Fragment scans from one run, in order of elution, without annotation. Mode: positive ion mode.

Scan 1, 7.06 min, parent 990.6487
strong (>30%): 990.6497
medium (5-30%): 519.2621 744.5004
weak (<5%): 497.2831 520.2669 617.4171 745.5056 746.5102 930.6340 931.6204 988.6363

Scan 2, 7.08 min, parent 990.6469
strong (>30%): 990.6441
medium (5-30%): 744.4959
weak (<5%): 519.2593 745.5037 746.5025 930.6201 931.6287 988.6255

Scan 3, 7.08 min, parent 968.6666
strong (>30%): 368.2529 453.3065 510.3272
medium (5-30%): 255.1694 270.2177 340.2577 346.2595 369.2571 454.3104 497.2780 511.3321 516.3602 623.4086 624.4115

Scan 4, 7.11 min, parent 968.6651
strong (>30%): 255.1685 340.2611 354.2377 368.2542 453.3043 510.3294
medium (5-30%): 270.2172 346.2562 355.2439 369.2547 454.3170 497.2772 511.3293 623.4235

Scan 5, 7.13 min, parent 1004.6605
strong (>30%): 1002.6503 1004.6613
medium (5-30%): 211.1505 311.1771 758.5026 1002.4128
weak (<5%): 110.1039 277.1590 353.2432 377.3028 519.2595 757.4946 759.5517 942.6133

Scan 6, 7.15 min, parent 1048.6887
strong (>30%): 1048.6975
medium (5-30%): 467.3225 758.5123
weak (<5%): 112.0464 217.0830 304.1595 337.1239 427.2128 455.2413 483.2845 519.2766 613.3603 774.5112 1045.6705

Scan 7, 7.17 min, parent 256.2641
strong (>30%): 256.2617
medium (5-30%): 102.0951 186.1960
weak (<5%): 114.0896 116.1035 119.0908 131.1190 212.2513 239.0405

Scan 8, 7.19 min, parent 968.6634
strong (>30%): 340.2575 368.2532 453.3061 510.3268
medium (5-30%): 213.1949 255.1706 270.2175 346.2562 369.2545 454.3088 459.3440 511.3318 623.4130 722.5168

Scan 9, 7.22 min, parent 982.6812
strong (>30%): 340.2577 368.2518 467.3194 524.3405
medium (5-30%): 255.1693 270.2164 346.2569 369.2555 459.3416 468.3227 516.3613 525.3442 637.4257 638.4277

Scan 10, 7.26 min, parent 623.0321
strong (>30%): 477.9883 540.0042 558.0134 623.0305
medium (5-30%): 289.9422 331.9521 351.9567 393.9688 413.9749 415.9723 455.9861 457.9774 475.9909 541.0075

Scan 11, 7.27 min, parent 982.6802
strong (>30%): 255.1706 340.2575 368.2550 467.3212 524.3469
medium (5-30%): 270.2194 346.2589 366.2449 367.2680 369.2517 439.3250 468.3255 481.2928 637.4249

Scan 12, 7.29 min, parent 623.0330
strong (>30%): 477.9905 540.0078 558.0185 623.0319
medium (5-30%): 289.9427 331.9532 351.9619 393.9730 413.9792 415.9742 455.9901 457.9808 475.9933 541.0080

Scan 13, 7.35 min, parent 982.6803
strong (>30%): 340.2589 368.2541 467.3231 524.3448
medium (5-30%): 213.1967 255.1698 270.2180 346.2573 369.2583 459.3449 468.3263 516.3658 525.3488 637.4318

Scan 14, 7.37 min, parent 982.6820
strong (>30%): 340.2591 368.2537 467.3227 524.3459
medium (5-30%): 213.1967 255.1699 270.2176 346.2611 369.2585 459.3452 468.3281 525.3452 637.4264 736.5301

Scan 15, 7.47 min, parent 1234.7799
strong (>30%): 1234.7800
medium (5-30%): 758.5842 945.6548 1190.7849 1191.7947 1192.7804
weak (<5%): 223.0805 234.8842 251.1344 396.1227 409.2283 479.2603 535.3159 779.4919

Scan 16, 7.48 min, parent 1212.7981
strong (>30%): 368.2558 467.3214 468.3240 524.3418 576.3747 746.4715
medium (5-30%): 255.1658 286.2351 340.2603 369.2606 525.3453 637.4240 689.4380 747.4777

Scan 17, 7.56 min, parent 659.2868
strong (>30%): 659.2862
weak (<5%): 109.1049 183.1391 185.1426 285.2105 300.2793 353.2263 391.1594 526.1844 561.5016 582.2398 583.2454 638.2995 657.4288

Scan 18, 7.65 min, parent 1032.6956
strong (>30%): 1032.6975
medium (5-30%): 758.5188
weak (<5%): 759.5223 760.5247 944.6447 945.6524 1030.6842

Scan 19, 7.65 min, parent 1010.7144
strong (>30%): 340.2558 368.2538 467.3216 524.3444
medium (5-30%): 213.1959 255.1693 270.2167 341.2570 369.2573 374.2902 468.3242 525.3428 544.3921 637.4227

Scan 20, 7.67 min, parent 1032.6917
strong (>30%): 1032.7031
medium (5-30%): 1030.6875
weak (<5%): 357.1226 368.2563 379.3359 465.2954 468.3085 478.2423 758.4977 758.5412 759.5023 759.5341 944.6506 1029.6853

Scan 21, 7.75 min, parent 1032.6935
strong (>30%): 1032.6920
weak (<5%): 758.5137 759.5224 760.5225 944.6403

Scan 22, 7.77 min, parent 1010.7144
strong (>30%): 340.2593 368.2530 467.3219 524.3411
medium (5-30%): 213.1981 255.1712 270.2191 369.2570 374.2913 468.3255 487.3715 525.3479 544.3948 637.4310

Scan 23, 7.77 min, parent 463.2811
strong (>30%): 355.2281 463.2785
medium (5-30%): 356.2273
weak (<5%): 113.0610 139.0782 139.1098 149.1028 195.1355 207.0171 269.0790 270.2214 357.2308 423.2806 446.3357

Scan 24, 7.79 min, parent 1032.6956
strong (>30%): 1032.6971
medium (5-30%): 577.5212
weak (<5%): 313.1825 327.2261 454.2835 505.3701 578.5226 618.5195 679.3665 707.4304 758.5234 759.5186 1029.6936 1030.6879

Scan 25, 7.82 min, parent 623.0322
strong (>30%): 477.9883 540.0066 558.0187 623.0345
medium (5-30%): 289.9416 331.9546 351.9600 393.9701 413.9751 415.9716 455.9899 457.9839 475.9967 541.0099

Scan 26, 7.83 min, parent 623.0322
strong (>30%): 477.9912 540.0087 558.0175 623.0339
medium (5-30%): 289.9441 331.9578 351.9600 393.9718 413.9785 415.9750 455.9872 457.9856 475.9940 541.0126

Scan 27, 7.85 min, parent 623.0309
strong (>30%): 477.9894 540.0057 558.0172 623.0340
medium (5-30%): 289.9422 331.9525 333.9485 351.9590 393.9697 413.9773 415.9714 455.9871 475.9933 541.0100

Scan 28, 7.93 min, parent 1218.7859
strong (>30%): 1218.7860
medium (5-30%): 744.4995
weak (<5%): 453.2989 511.3213 623.4156 723.5242 745.5004 746.5100 748.4511 972.6297 973.6496 974.6436 1158.7606 1159.7837

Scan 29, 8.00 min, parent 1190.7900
strong (>30%): 1190.7909
medium (5-30%): 467.3350 510.3324 574.4019
weak (<5%): 310.1513 368.2607 453.3225 482.2946 567.3600 575.5348 623.4060 637.4209 722.5118 758.5172

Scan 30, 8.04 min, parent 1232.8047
strong (>30%): 1232.8013
medium (5-30%): 758.5182
weak (<5%): 467.3223 524.3278 759.5173 760.5193 986.6541 987.6562 1172.7550 1230.7596

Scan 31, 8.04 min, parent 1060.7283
strong (>30%): 1060.7261
medium (5-30%): 758.5098
weak (<5%): 111.0866 354.2342 397.3053 500.3031 601.3673 759.5277 760.5180 769.3915 944.6287 945.6436 946.6745 1058.7214

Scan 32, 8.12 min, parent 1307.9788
strong (>30%): 451.3163 452.3197
medium (5-30%): 469.3269 470.3307 879.6451 880.6473
weak (<5%): 453.3233

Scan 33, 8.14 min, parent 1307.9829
strong (>30%): 451.3167
medium (5-30%): 452.3201 469.3275 470.3316 879.6480
weak (<5%): 453.3234 880.6507

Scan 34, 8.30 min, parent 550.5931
strong (>30%): 550.5881
medium (5-30%): 267.2661 284.3302 296.3326
weak (<5%): 184.0811 268.2676 282.3139 297.3286 298.3189 340.4039 341.3897 534.5832 535.5849 548.5847

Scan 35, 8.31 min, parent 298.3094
strong (>30%): 298.3082
weak (<5%): 109.0617 197.0874 254.2854 282.2802

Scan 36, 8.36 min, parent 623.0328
strong (>30%): 477.9906 540.0069 558.0169 623.0322
medium (5-30%): 331.9554 351.9583 393.9713 413.9754 415.9727 455.9875 475.9962 478.9899 541.0104 620.7082

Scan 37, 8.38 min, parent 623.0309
strong (>30%): 477.9869 540.0046 558.0165 623.0299
medium (5-30%): 331.9500 351.9582 393.9693 413.9761 415.9724 455.9843 475.9922 478.9844 541.0071 620.7073

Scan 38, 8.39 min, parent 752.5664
strong (>30%): 184.0729 257.2279 274.2506 275.2364 280.2684 292.2580 413.2642
medium (5-30%): 163.1138 245.2246 258.2280 281.2662 414.2777 554.4925 572.4985

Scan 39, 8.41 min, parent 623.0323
strong (>30%): 477.9895 540.0062 558.0156 623.0323
medium (5-30%): 331.9563 393.9691 413.9770 415.9719 455.9882 457.9832 475.9937 541.0104 559.0207 620.7061

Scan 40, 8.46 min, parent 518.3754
strong (>30%): 305.1289 361.1914
medium (5-30%): 249.0668 306.1349 362.1939 417.2540 418.2582 473.3154
weak (<5%): 363.1989 474.3210

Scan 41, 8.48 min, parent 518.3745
strong (>30%): 305.1295 361.1914 417.2547
medium (5-30%): 249.0687 306.1324 362.1955 418.2549 473.3157
weak (<5%): 249.0396 270.3119 363.1935 474.3163 475.3196

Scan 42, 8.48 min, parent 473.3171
strong (>30%): 305.1286 361.1902
medium (5-30%): 249.0667 306.1349 361.1361 362.1960 417.2514
weak (<5%): 106.0514 109.0997 173.1339 197.0062 307.1273 363.2092 471.3329

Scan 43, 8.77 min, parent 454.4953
strong (>30%): 300.3254 452.5179
medium (5-30%): 301.3299
weak (<5%): 282.3104 302.3273 338.3733

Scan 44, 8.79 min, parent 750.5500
strong (>30%): 750.5464
weak (<5%): 95.0498 184.0712 258.2152 280.2812 354.4081 459.3322 496.3205 614.4795 635.4626 746.6191 747.4930 748.5491 748.6018

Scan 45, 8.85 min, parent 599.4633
strong (>30%): 319.2224 599.4614
medium (5-30%): 124.0882 320.2274
weak (<5%): 149.1335 165.0609 177.1638 282.2773 300.2880 301.2202 321.2342 322.2415 596.6276 596.6769

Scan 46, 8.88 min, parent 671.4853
strong (>30%): 583.3959 584.3990
medium (5-30%): 247.1293 335.2172 337.2705 359.2509 418.2667 431.2740 432.2773 445.2878 487.3373 542.3932 653.4730 671.4861

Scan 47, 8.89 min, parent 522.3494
strong (>30%): 163.1145 240.2357 253.0440 268.2971 270.3169 296.3340 354.4094 520.5743
medium (5-30%): 149.0647 161.1375 183.0641 238.2216 271.2958 506.5649

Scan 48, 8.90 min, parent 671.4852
strong (>30%): 335.2159 418.2668 431.2764 542.3939 583.3982 584.4026 653.4804 671.4885
medium (5-30%): 209.1143 211.0577 317.2066 487.3377 531.3633 543.3914

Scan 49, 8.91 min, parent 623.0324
strong (>30%): 477.9900 540.0068 558.0192 623.0336
medium (5-30%): 289.9424 331.9536 393.9719 413.9752 415.9724 455.9895 457.9847 475.9950 541.0113 620.7086

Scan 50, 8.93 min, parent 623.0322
strong (>30%): 477.9870 540.0049 558.0165 623.0328
medium (5-30%): 331.9536 351.9635 393.9712 413.9765 415.9745 455.9873 457.9809 475.9930 541.0056 620.7043

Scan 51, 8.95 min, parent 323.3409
strong (>30%): 323.3421
medium (5-30%): 95.0884 183.0676 243.2565 260.1787 279.0950
weak (<5%): 136.0226 158.1072 200.1170 280.0984

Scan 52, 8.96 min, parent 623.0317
strong (>30%): 477.9898 540.0065 558.0166 623.0308
medium (5-30%): 289.9445 331.9545 393.9696 413.9759 415.9739 455.9883 457.9865 475.9910 541.0109 620.7051

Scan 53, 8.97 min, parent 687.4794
strong (>30%): 515.3674 687.4799
medium (5-30%): 195.1006 405.2216 493.3914 516.3775
weak (<5%): 109.1002 155.1067 173.1186 196.1077 221.1181 406.2342 517.3751 685.4992

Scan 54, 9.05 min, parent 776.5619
strong (>30%): 776.5658
weak (<5%): 184.0763 346.2789 496.3217

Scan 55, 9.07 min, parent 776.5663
strong (>30%): 776.5653
weak (<5%): 184.0728 346.2733 496.3273

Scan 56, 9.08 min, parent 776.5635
strong (>30%): 776.5656
weak (<5%): 184.0724 346.2659 355.0721 496.3210 597.4999 614.5181 687.4139 758.5306 774.6110 774.8799

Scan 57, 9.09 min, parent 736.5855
strong (>30%): 236.1503 276.2695 474.3763 475.3813 734.5886
medium (5-30%): 277.2738 280.2629 456.3761 480.3672 496.3673 498.3802 500.3899 535.3026 591.3555

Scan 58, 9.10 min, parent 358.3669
strong (>30%): 282.3133 284.3308
medium (5-30%): 283.3197 285.3348 356.4194
weak (<5%): 170.1940 212.2355 268.3006 310.3473 355.3686 355.4073 356.3815

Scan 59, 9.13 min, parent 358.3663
strong (>30%): 282.3141 284.3329 356.4115
medium (5-30%): 119.0772 254.2739 283.3142 285.3305 355.4131
weak (<5%): 120.0852 156.1712 165.0581 212.2303 340.3463 356.3524

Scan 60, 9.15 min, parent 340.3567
strong (>30%): 340.3557
medium (5-30%): 338.3397

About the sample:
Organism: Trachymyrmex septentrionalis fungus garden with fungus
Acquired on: maXis
Method: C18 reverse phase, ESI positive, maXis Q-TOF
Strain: JKS1884
Extract: dichloromethane-methanol 2:1
Material: fungus garden
Project: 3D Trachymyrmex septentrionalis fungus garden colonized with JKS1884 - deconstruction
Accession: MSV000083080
